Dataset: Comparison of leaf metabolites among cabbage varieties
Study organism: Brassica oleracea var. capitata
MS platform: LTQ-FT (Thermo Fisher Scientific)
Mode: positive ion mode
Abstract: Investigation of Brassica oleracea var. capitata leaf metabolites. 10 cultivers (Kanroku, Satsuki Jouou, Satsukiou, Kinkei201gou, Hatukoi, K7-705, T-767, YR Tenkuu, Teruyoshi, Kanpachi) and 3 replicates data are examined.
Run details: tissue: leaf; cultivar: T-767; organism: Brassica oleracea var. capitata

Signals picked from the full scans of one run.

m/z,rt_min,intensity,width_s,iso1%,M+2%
611.263,26.68,7.6e3,27,-,-
377.047,26.71,7.8e3,39,-,-
1132.737,26.75,1.1e4,48,-,-
551.852,26.78,1.9e4,111,-,-
199.029,26.81,1.4e4,22,-,-
223.582,26.81,7.0e3,8,-,-
1118.792,26.81,6.1e3,27,-,-
381.035,26.90,3.1e4,31,-,-
1495.767,26.90,1.5e4,102,-,-
223.584,26.90,1.1e4,47,-,-
810.954,26.90,5.7e3,28,-,-
470.356,26.93,2.9e4,61,-,-
539.617,26.93,1.8e4,26,-,-
142.097,26.93,1.0e4,43,-,-
249.206,26.98,2.0e4,22,-,-
495.113,26.98,7.3e3,20,-,-
378.017,26.98,7.0e3,18,-,-
541.281,27.02,3.3e4,32,-,-
381.035,27.02,3.0e4,13,-,-
359.749,27.02,1.3e4,16,-,-
540.603,27.05,8.7e3,18,-,-
613.210,27.05,8.2e3,13,-,-
249.206,27.08,1.8e4,22,-,-
380.036,27.08,1.4e4,39,-,-
834.407,27.08,1.0e4,42,-,-
559.340,27.08,6.7e3,27,-,-
309.997,27.12,1.6e4,15,-,-
269.812,27.12,1.3e4,34,-,-
1140.653,27.12,1.2e4,113,-,-
143.118,27.12,9.5e3,40,-,-
493.117,27.12,9.3e3,13,-,-
811.439,27.12,8.0e3,79,-,-
224.011,27.12,6.7e3,11,-,-
539.628,27.15,1.4e4,18,-,-
381.026,27.15,7.8e3,19,-,-
224.185,27.27,1.8e4,24,-,-
610.273,27.31,2.3e4,68,29,-
382.029,27.31,2.2e4,31,-,-
607.264,27.31,1.2e4,84,-,-
308.000,27.31,1.0e4,13,-,-
469.347,27.31,9.6e3,41,-,-
249.206,27.34,1.9e4,49,-,-
811.903,27.37,1.6e4,62,-,-
198.186,27.37,8.6e3,20,-,-
811.877,27.37,7.5e3,45,-,-
378.020,27.37,4.7e3,13,-,-
380.022,27.42,2.2e4,281,-,-
308.000,27.42,1.6e4,11,-,-
198.185,27.46,1.1e4,24,-,-
540.604,27.49,1.7e4,24,-,-
142.097,27.49,9.5e3,11,-,-
236.114,27.53,6.3e3,11,-,-
308.000,27.65,1.2e4,11,-,-
142.097,27.68,8.5e3,13,-,-
579.269,27.68,7.7e3,36,-,-
309.997,27.75,1.4e4,77,-,-
495.114,27.75,1.2e4,42,-,-
195.087,27.82,1.6e4,74,-,-
199.029,27.82,1.5e4,51,-,-
612.207,27.87,2.1e4,24,-,-
1104.704,27.87,8.5e3,51,-,-
198.185,27.90,1.1e4,28,-,-
611.263,27.90,8.7e3,58,-,-
224.185,27.94,1.9e4,37,-,-
142.097,27.94,1.2e4,15,-,-
241.074,27.97,1.5e4,36,-,-
540.593,27.97,9.4e3,45,-,-
1495.760,28.04,1.8e4,37,-,-
1101.619,28.04,1.7e4,40,-,-
810.937,28.04,1.5e4,118,-,-
223.584,28.04,1.1e4,26,-,-
376.021,28.04,8.0e3,30,-,-
1118.764,28.12,1.1e4,68,-,-
612.195,28.12,7.0e3,19,-,-
381.035,28.16,2.5e4,17,-,-
811.902,28.16,1.3e4,34,-,-
610.304,28.16,1.3e4,16,-,-
266.235,28.16,6.1e3,21,-,-
811.948,28.16,5.9e3,16,-,-
241.074,28.19,1.6e4,21,-,-
224.185,28.22,2.0e4,49,-,-
382.029,28.22,1.8e4,32,-,-
239.212,28.26,6.0e3,13,-,-
1101.762,28.26,5.8e3,15,-,-
324.207,28.31,8.4e3,46,-,-
381.035,28.35,2.8e4,20,-,-
382.029,28.35,1.8e4,10,-,-
308.000,28.35,1.3e4,11,-,-
493.116,28.35,1.2e4,28,-,-
249.206,28.38,2.4e4,13,-,-
143.118,28.38,1.1e4,57,-,-
609.234,28.41,7.9e3,62,-,-
470.356,28.45,2.3e4,66,-,-
224.012,28.45,9.8e3,31,-,-
611.263,28.45,7.7e3,44,-,-
641.270,28.48,1.8e4,44,-,-
199.029,28.48,1.3e4,36,-,-
1124.600,28.48,8.9e3,25,-,-
810.954,28.53,9.9e3,75,-,-
249.206,28.57,1.8e4,10,-,-
